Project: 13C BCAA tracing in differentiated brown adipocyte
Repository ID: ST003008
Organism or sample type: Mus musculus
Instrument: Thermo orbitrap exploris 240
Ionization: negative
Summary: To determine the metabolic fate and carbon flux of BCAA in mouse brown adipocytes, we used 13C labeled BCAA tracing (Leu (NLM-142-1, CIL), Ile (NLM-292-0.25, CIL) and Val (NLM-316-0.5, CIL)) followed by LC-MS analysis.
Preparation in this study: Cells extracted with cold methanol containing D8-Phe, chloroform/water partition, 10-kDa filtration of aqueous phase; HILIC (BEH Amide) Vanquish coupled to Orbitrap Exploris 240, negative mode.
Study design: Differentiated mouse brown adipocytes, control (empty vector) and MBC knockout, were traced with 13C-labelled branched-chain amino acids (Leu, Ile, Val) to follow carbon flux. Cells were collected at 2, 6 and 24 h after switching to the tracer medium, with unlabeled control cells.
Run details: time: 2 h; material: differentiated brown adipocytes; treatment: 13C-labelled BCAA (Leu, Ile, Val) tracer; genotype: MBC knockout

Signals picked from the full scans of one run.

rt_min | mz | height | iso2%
7.10 | 231.062 | 4.0e5 | -
7.10 | 136.965 | 3.9e5 | -
7.10 | 116.929 | 3.0e5 | -
7.10 | 165.040 | 2.3e5 | -
7.10 | 203.087 | 2.2e5 | -
7.10 | 266.088 | 2.2e5 | -
7.10 | 114.020 | 2.0e5 | -
7.10 | 269.088 | 1.7e5 | -
7.10 | 166.984 | 1.4e5 | -
7.10 | 324.094 | 1.3e5 | -
7.10 | 85.029 | 1.2e5 | -
7.10 | 175.061 | 1.2e5 | -
7.10 | 260.980 | 1.1e5 | -
7.10 | 184.029 | 9.9e4 | -
7.10 | 96.970 | 9.6e4 | -
7.12 | 278.981 | 2.8e5 | -
7.12 | 784.150 | 2.7e5 | -
7.12 | 388.013 | 2.6e5 | -
7.12 | 416.022 | 1.3e5 | -
7.12 | 252.038 | 6.7e4 | -
7.13 | 250.031 | 3.4e5 | -
7.13 | 416.141 | 2.5e5 | -
7.13 | 361.007 | 1.8e5 | -
7.13 | 170.034 | 1.5e5 | -
7.13 | 335.079 | 9.5e4 | -
7.13 | 169.031 | 6.3e4 | -
7.14 | 337.063 | 9.0e5 | -
7.14 | 261.073 | 7.7e5 | -
7.14 | 133.014 | 7.0e5 | -
7.14 | 149.056 | 6.6e5 | -
7.14 | 194.906 | 5.0e5 | -
7.14 | 339.069 | 4.3e5 | -
7.14 | 136.965 | 4.3e5 | -
7.14 | 228.049 | 3.7e5 | 24
7.14 | 245.971 | 3.0e5 | -
7.14 | 103.059 | 2.9e5 | -
7.14 | 181.986 | 2.8e5 | -
7.14 | 231.023 | 2.5e5 | -
7.14 | 359.044 | 2.4e5 | -
7.14 | 150.059 | 1.9e5 | -
7.14 | 320.011 | 1.8e5 | -
7.14 | 331.072 | 1.6e5 | -
7.14 | 183.971 | 1.5e5 | -
7.14 | 361.051 | 1.2e5 | -
7.14 | 98.025 | 1.2e5 | -
7.14 | 147.043 | 1.1e5 | -
7.14 | 488.162 | 9.7e4 | -
7.14 | 353.036 | 9.5e4 | -
7.14 | 195.906 | 7.5e4 | -
7.14 | 330.040 | 7.0e4 | -
7.14 | 104.063 | 6.6e4 | -
7.14 | 244.014 | 6.4e4 | -
7.14 | 145.014 | 6.2e4 | -
7.16 | 497.094 | 6.6e5 | 26
7.16 | 367.056 | 5.8e5 | -
7.16 | 475.112 | 5.3e5 | 28
7.16 | 305.045 | 3.5e5 | -
7.16 | 136.107 | 3.0e5 | -
7.16 | 451.114 | 2.5e5 | -
7.16 | 336.051 | 2.2e5 | -
7.16 | 519.075 | 2.0e5 | -
7.16 | 442.033 | 1.3e5 | -
7.16 | 513.068 | 9.3e4 | -
7.16 | 286.051 | 9.2e4 | -
7.16 | 320.056 | 8.5e4 | -
7.16 | 243.062 | 8.5e4 | -
7.16 | 270.073 | 8.2e4 | -
7.16 | 380.059 | 6.8e4 | -
7.16 | 307.115 | 6.7e4 | -
7.16 | 116.935 | 6.5e4 | -
7.17 | 207.051 | 4.9e5 | -
7.17 | 657.125 | 4.7e5 | -
7.17 | 307.075 | 2.8e5 | -
7.17 | 321.088 | 2.6e5 | -
7.17 | 406.001 | 2.1e5 | -
7.17 | 309.040 | 1.8e5 | -
7.17 | 123.902 | 1.6e5 | -
7.17 | 272.089 | 1.5e5 | -
7.17 | 664.118 | 1.5e5 | -
7.17 | 179.038 | 1.4e5 | -
7.17 | 611.145 | 1.3e5 | -
7.17 | 258.073 | 1.1e5 | -
7.17 | 391.054 | 8.6e4 | -
7.17 | 125.900 | 7.7e4 | -
7.17 | 276.030 | 7.3e4 | -
7.17 | 229.012 | 6.6e4 | -
7.19 | 115.004 | 6.2e5 | -
7.19 | 350.040 | 3.0e5 | -
7.19 | 410.061 | 2.2e5 | -
7.19 | 679.106 | 1.9e5 | -
7.19 | 235.954 | 1.7e5 | -
7.19 | 160.025 | 1.7e5 | -
7.19 | 344.032 | 1.5e5 | -
7.19 | 114.936 | 1.4e5 | -
7.19 | 404.044 | 9.6e4 | -
7.19 | 278.001 | 8.5e4 | -
7.20 | 241.012 | 1.6e5 | -
7.20 | 233.047 | 1.4e5 | -
7.20 | 432.043 | 1.3e5 | -
7.20 | 413.036 | 6.2e4 | -
7.21 | 71.014 | 2.9e5 | -
7.21 | 570.076 | 1.8e5 | -
7.21 | 462.080 | 1.3e5 | -
7.21 | 301.065 | 1.3e5 | -
7.21 | 505.060 | 1.0e5 | -
7.23 | 308.992 | 4.2e5 | -
7.23 | 235.992 | 3.8e5 | 27
7.23 | 274.025 | 3.8e5 | -
7.23 | 483.078 | 3.1e5 | -
7.23 | 461.096 | 2.5e5 | -
7.23 | 289.018 | 2.3e5 | -
7.23 | 438.082 | 1.8e5 | -
7.23 | 72.993 | 1.6e5 | -
7.23 | 232.940 | 1.6e5 | -
7.23 | 331.948 | 1.1e5 | -
7.23 | 315.965 | 1.1e5 | -
7.23 | 327.002 | 9.8e4 | -
7.23 | 638.098 | 9.7e4 | -
7.23 | 484.062 | 8.9e4 | -
7.23 | 392.942 | 6.6e4 | -
7.24 | 288.034 | 6.8e5 | 5
7.24 | 309.032 | 4.8e5 | -
7.24 | 442.069 | 3.8e5 | 15
7.24 | 214.033 | 3.6e5 | -
7.24 | 313.969 | 2.6e5 | -
7.24 | 464.051 | 1.8e5 | -
7.24 | 279.035 | 1.5e5 | -
7.24 | 310.016 | 1.5e5 | -
7.24 | 443.053 | 1.2e5 | -
7.24 | 303.024 | 9.7e4 | -
7.24 | 231.956 | 8.4e4 | -
7.24 | 357.012 | 8.0e4 | -
7.24 | 331.044 | 7.9e4 | -
7.24 | 316.962 | 7.6e4 | -
7.24 | 331.998 | 7.2e4 | -
7.24 | 312.002 | 6.6e4 | -
7.24 | 290.060 | 6.3e4 | -
7.26 | 331.014 | 2.6e5 | -
7.26 | 619.070 | 1.5e5 | -
7.26 | 179.038 | 1.4e5 | -
7.26 | 316.061 | 1.3e5 | -
7.26 | 486.033 | 9.3e4 | -
7.26 | 641.052 | 9.0e4 | -
7.26 | 325.006 | 7.5e4 | -
7.26 | 346.987 | 6.6e4 | -
7.27 | 217.008 | 4.4e5 | -
7.27 | 154.012 | 2.2e5 | -
7.27 | 217.992 | 1.9e5 | -
7.27 | 229.998 | 6.6e4 | -
7.28 | 236.015 | 6.2e5 | 4
7.28 | 318.019 | 2.0e5 | -
7.28 | 133.018 | 1.7e5 | -
7.28 | 203.031 | 1.4e5 | -
7.28 | 251.989 | 1.0e5 | -
7.28 | 247.971 | 8.6e4 | -
7.28 | 305.996 | 7.9e4 | -
7.28 | 413.016 | 6.2e4 | -
7.30 | 254.991 | 6.8e4 | -
7.30 | 333.993 | 6.7e4 | -
7.31 | 273.038 | 8.9e5 | -
7.31 | 101.024 | 4.9e5 | -
7.31 | 133.012 | 1.4e5 | -
7.31 | 355.041 | 8.9e4 | -
7.31 | 428.057 | 6.4e4 | -
7.32 | 412.068 | 3.6e5 | -
7.32 | 121.089 | 3.0e5 | -
7.32 | 486.043 | 1.5e5 | -
7.32 | 825.145 | 8.5e4 | -
7.37 | 386.033 | 2.6e5 | -
7.37 | 226.996 | 8.7e4 | -
7.37 | 294.036 | 7.0e4 | -
7.37 | 563.033 | 7.0e4 | -
7.37 | 381.009 | 6.8e4 | -
7.37 | 408.015 | 6.4e4 | -
7.38 | 272.054 | 2.5e5 | -
7.38 | 198.017 | 1.7e5 | -
7.38 | 181.009 | 8.1e4 | -
7.38 | 240.036 | 7.2e4 | -
7.39 | 146.966 | 2.2e5 | -
7.39 | 542.081 | 2.2e5 | -
7.39 | 258.047 | 1.2e5 | -
7.39 | 263.013 | 8.3e4 | -
7.41 | 121.089 | 2.8e5 | -
7.41 | 223.020 | 2.1e5 | -
7.41 | 345.015 | 6.9e4 | -
7.41 | 564.063 | 6.5e4 | -
7.42 | 534.097 | 2.3e5 | -
7.42 | 246.981 | 1.3e5 | -
7.42 | 299.006 | 9.7e4 | -
7.42 | 556.079 | 6.6e4 | -
7.45 | 175.036 | 3.3e5 | -
7.45 | 308.056 | 3.0e5 | -
7.45 | 258.039 | 1.3e5 | -
7.45 | 239.872 | 8.3e4 | -
7.45 | 330.038 | 6.9e4 | -
7.46 | 365.051 | 1.3e5 | -
7.46 | 234.872 | 1.2e5 | -
7.46 | 272.089 | 1.2e5 | -
7.48 | 343.069 | 7.7e5 | 4
7.48 | 101.024 | 4.2e5 | -
7.48 | 374.066 | 3.8e5 | -
7.48 | 425.072 | 1.8e5 | -
7.48 | 665.164 | 8.8e4 | -
7.48 | 242.873 | 8.5e4 | -
7.48 | 359.043 | 7.2e4 | -
7.48 | 202.036 | 6.4e4 | -
7.49 | 353.077 | 7.2e5 | -
7.49 | 304.115 | 2.1e5 | -
7.49 | 240.871 | 2.1e5 | -
7.49 | 375.059 | 1.6e5 | -
7.49 | 238.870 | 1.4e5 | -
7.50 | 110.985 | 5.8e5 | -
7.50 | 78.959 | 2.1e5 | -
7.50 | 237.871 | 1.3e5 | -
7.50 | 243.099 | 8.1e4 | -
7.50 | 236.871 | 7.5e4 | -
7.50 | 403.555 | 7.2e4 | -
7.50 | 320.056 | 6.3e4 | -
7.52 | 195.906 | 1.6e5 | -
7.52 | 236.953 | 1.5e5 | -
7.52 | 192.988 | 1.5e5 | -
7.52 | 274.992 | 8.7e4 | -
7.52 | 435.085 | 8.0e4 | -
7.52 | 188.963 | 6.5e4 | -
7.52 | 296.974 | 6.4e4 | -
7.53 | 482.145 | 2.6e5 | -
7.53 | 504.126 | 8.8e4 | -
7.55 | 235.954 | 9.3e5 | -
7.55 | 313.931 | 3.5e5 | 11
7.55 | 278.001 | 2.8e5 | -
7.55 | 440.132 | 1.8e5 | -
7.55 | 208.935 | 1.5e5 | -
7.55 | 307.115 | 8.0e4 | -
7.55 | 516.054 | 6.3e4 | -
7.56 | 172.958 | 8.2e5 | -
7.56 | 225.099 | 1.3e5 | -
7.56 | 305.023 | 1.0e5 | -
7.56 | 196.994 | 9.8e4 | -
7.56 | 232.925 | 8.0e4 | -
7.56 | 143.991 | 6.9e4 | -
7.57 | 154.062 | 2.0e5 | -
7.57 | 232.979 | 1.3e5 | -
7.57 | 154.947 | 1.1e5 | -
7.57 | 173.957 | 8.3e4 | -
7.59 | 188.020 | 1.1e5 | -
7.59 | 152.023 | 6.7e4 | -
7.60 | 96.959 | 4.3e5 | -
7.60 | 111.009 | 3.6e5 | -
7.60 | 85.029 | 3.4e5 | -
7.60 | 236.988 | 3.4e5 | -
7.60 | 537.097 | 2.8e5 | -
7.60 | 272.883 | 2.2e5 | -
7.60 | 428.059 | 1.4e5 | -
7.62 | 112.986 | 8.5e5 | -
7.62 | 563.124 | 7.2e5 | 6
7.62 | 270.925 | 6.8e5 | -
7.62 | 88.988 | 6.7e5 | -
7.62 | 312.856 | 3.5e5 | -
7.62 | 130.023 | 3.0e5 | -
7.62 | 200.945 | 2.5e5 | -
7.62 | 310.855 | 2.2e5 | -
7.62 | 349.968 | 2.1e5 | -
7.62 | 309.856 | 2.0e5 | -
7.62 | 143.035 | 1.9e5 | -
7.62 | 306.857 | 1.8e5 | -
7.62 | 189.031 | 1.4e5 | -
7.62 | 308.855 | 1.3e5 | -
7.62 | 466.005 | 1.2e5 | -
7.62 | 260.873 | 1.2e5 | -
7.62 | 191.020 | 1.1e5 | -
7.62 | 281.058 | 1.0e5 | -
7.62 | 218.944 | 9.0e4 | -
7.62 | 314.858 | 9.0e4 | -
7.62 | 282.948 | 7.9e4 | -
7.62 | 112.012 | 7.3e4 | -
7.62 | 86.033 | 6.5e4 | -
7.63 | 444.023 | 4.1e5 | -
7.63 | 73.029 | 3.2e5 | -
7.63 | 661.091 | 2.1e5 | -
7.63 | 429.058 | 1.8e5 | -
7.63 | 238.892 | 1.6e5 | -
7.63 | 179.038 | 1.6e5 | -
7.63 | 338.854 | 7.6e4 | -
7.64 | 314.877 | 7.5e5 | -
7.64 | 254.894 | 5.7e5 | -
7.64 | 302.534 | 5.5e5 | -
7.64 | 336.859 | 4.5e5 | -
7.64 | 196.885 | 3.7e5 | -
7.64 | 239.077 | 3.3e5 | -
7.64 | 161.046 | 2.9e5 | -
7.64 | 434.826 | 2.3e5 | -
7.64 | 98.964 | 2.2e5 | -
7.64 | 97.959 | 2.1e5 | -
7.64 | 292.895 | 1.8e5 | -
7.64 | 175.937 | 1.7e5 | -
7.64 | 300.040 | 1.7e5 | -
7.64 | 218.905 | 1.7e5 | -
7.64 | 456.808 | 1.4e5 | -
7.64 | 232.883 | 1.4e5 | -
7.64 | 234.932 | 1.3e5 | -
7.64 | 176.933 | 1.0e5 | -
7.64 | 330.842 | 9.5e4 | -
7.64 | 79.957 | 9.0e4 | -
7.64 | 203.074 | 9.0e4 | -
7.64 | 641.091 | 7.2e4 | -
7.64 | 352.832 | 7.2e4 | -
7.64 | 230.982 | 6.9e4 | -
7.64 | 203.087 | 6.2e4 | -
7.66 | 145.042 | 4.6e5 | -
7.66 | 726.024 | 3.4e5 | -
7.66 | 121.089 | 2.8e5 | -
7.66 | 178.963 | 1.1e5 | -
7.67 | 251.959 | 6.8e5 | -
7.67 | 270.925 | 4.8e5 | -
7.67 | 628.056 | 4.5e5 | -
7.67 | 252.943 | 4.3e5 | -
7.67 | 143.035 | 4.1e5 | -
7.67 | 290.956 | 1.6e5 | -
7.67 | 101.052 | 1.6e5 | -
7.67 | 125.024 | 1.4e5 | -
7.67 | 748.006 | 1.3e5 | -
7.67 | 239.992 | 1.3e5 | -
7.67 | 127.031 | 1.2e5 | -
7.67 | 99.045 | 1.2e5 | -
7.67 | 348.909 | 7.9e4 | -
7.69 | 341.004 | 8.1e5 | -
7.69 | 343.020 | 6.8e5 | -
7.69 | 270.932 | 4.6e5 | -
7.69 | 96.970 | 4.1e5 | -
7.69 | 352.045 | 3.7e5 | -
7.69 | 261.002 | 3.4e5 | -
7.69 | 760.069 | 2.5e5 | -
7.69 | 338.988 | 2.4e5 | -
7.69 | 305.028 | 2.1e5 | -
7.69 | 153.991 | 2.0e5 | -
7.69 | 326.005 | 2.0e5 | -
7.69 | 400.971 | 2.0e5 | -
7.69 | 154.975 | 1.9e5 | -
7.69 | 402.987 | 1.6e5 | -
7.69 | 253.010 | 1.6e5 | -
7.69 | 496.074 | 1.6e5 | -
7.69 | 782.051 | 1.2e5 | -
7.69 | 303.012 | 1.0e5 | -
7.69 | 323.989 | 9.8e4 | -
7.69 | 231.968 | 6.4e4 | -
7.70 | 540.054 | 7.9e5 | -
7.70 | 168.991 | 5.9e5 | -
7.70 | 248.984 | 4.4e5 | -
7.70 | 246.968 | 3.3e5 | -
7.70 | 337.035 | 3.1e5 | -
7.70 | 73.568 | 2.6e5 | -
7.70 | 834.116 | 1.9e5 | -
7.70 | 143.035 | 1.8e5 | -
7.70 | 326.961 | 1.8e5 | -
7.70 | 324.946 | 1.3e5 | -
7.70 | 385.013 | 1.2e5 | -
7.70 | 308.978 | 1.1e5 | -
7.70 | 424.049 | 1.1e5 | -
7.70 | 212.963 | 9.5e4 | -
7.70 | 353.029 | 8.4e4 | -
7.70 | 232.952 | 8.3e4 | -
7.70 | 304.044 | 8.2e4 | -
7.70 | 326.989 | 6.6e4 | -
7.71 | 744.105 | 5.6e5 | -
7.71 | 226.996 | 5.5e5 | -
7.71 | 535.037 | 4.6e5 | -
7.71 | 377.066 | 4.2e5 | -
7.71 | 314.965 | 2.2e5 | -
7.71 | 684.084 | 1.5e5 | -
7.71 | 305.045 | 1.1e5 | -
7.71 | 310.994 | 8.9e4 | -
7.73 | 236.988 | 6.5e5 | -
7.73 | 235.992 | 1.5e5 | -
7.73 | 232.925 | 1.2e5 | -
7.73 | 313.969 | 6.7e4 | -
7.73 | 238.905 | 6.5e4 | -
7.74 | 189.052 | 6.1e5 | -
7.74 | 101.024 | 3.8e5 | -
7.74 | 138.980 | 3.2e5 | -
7.74 | 290.100 | 9.3e4 | -
7.74 | 238.870 | 8.1e4 | -
7.74 | 505.073 | 7.2e4 | -
7.74 | 136.024 | 6.8e4 | -
7.75 | 415.062 | 4.0e5 | -
7.75 | 497.065 | 1.2e5 | -
7.75 | 210.972 | 9.2e4 | -
7.75 | 234.872 | 6.5e4 | -
7.77 | 146.966 | 1.0e5 | -
7.77 | 220.983 | 9.0e4 | -
7.77 | 196.074 | 8.4e4 | -
7.77 | 237.871 | 7.4e4 | -
7.77 | 314.931 | 6.3e4 | -
7.78 | 313.931 | 3.4e5 | -
7.78 | 278.001 | 2.6e5 | -
7.78 | 236.953 | 2.1e5 | -
7.78 | 208.935 | 1.7e5 | -
7.78 | 232.979 | 1.4e5 | -
7.78 | 223.020 | 1.4e5 | -
7.78 | 154.947 | 1.4e5 | -
7.78 | 240.871 | 1.1e5 | -
